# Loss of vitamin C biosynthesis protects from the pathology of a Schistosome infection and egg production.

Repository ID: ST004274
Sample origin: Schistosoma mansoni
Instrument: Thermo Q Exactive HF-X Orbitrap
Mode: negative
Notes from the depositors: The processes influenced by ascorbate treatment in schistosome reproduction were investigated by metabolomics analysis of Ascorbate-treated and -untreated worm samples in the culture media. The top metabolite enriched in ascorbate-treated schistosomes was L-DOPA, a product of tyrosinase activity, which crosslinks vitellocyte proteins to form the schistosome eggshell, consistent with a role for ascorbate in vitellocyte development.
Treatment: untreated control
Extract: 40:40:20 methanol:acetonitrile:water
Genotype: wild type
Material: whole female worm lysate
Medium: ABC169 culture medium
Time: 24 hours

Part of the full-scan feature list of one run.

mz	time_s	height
196.903	847	1.2e5
121.039	847	1.1e5
94.994	848	2.9e5
165.023	849	2.4e5
127.015	849	1.7e5
255.225	852	1.2e5
328.925	853	7.8e5
104.035	853	3.6e5
170.997	853	1.3e5
334.969	853	1.2e5
180.067	854	2.3e5
94.981	855	2.1e6
165.058	855	4.2e5
165.015	855	2.5e5
166.023	856	3.2e6
156.991	856	1.7e6
128.035	857	2.8e6
114.056	857	1.8e6
88.040	857	1.8e6
119.036	857	2.9e5
470.895	857	1.1e5
101.061	859	1.6e6
407.902	859	2.2e5
169.098	861	1.5e5
137.004	862	1.6e6
166.023	863	3.2e6
156.991	863	1.7e6
101.024	863	1.3e6
170.833	863	5.6e5
165.023	863	2.0e5
174.829	863	1.3e5
94.994	864	3.0e5
222.028	864	2.7e5
255.158	865	1.2e5
256.992	867	6.7e5
164.980	867	3.8e5
165.015	867	2.4e5
180.018	867	2.3e5
165.057	867	2.1e5
119.011	867	1.5e5
101.061	868	1.5e6
250.948	868	4.8e5
155.004	868	2.6e5
196.970	868	2.0e5
255.226	868	1.3e5
88.042	868	1.2e5
137.003	869	1.6e6
161.045	869	4.2e5
165.058	869	3.4e5
164.979	869	2.7e5
263.035	869	2.7e5
128.037	869	1.7e5
72.993	869	1.1e5
94.981	870	2.0e6
156.991	870	1.7e6
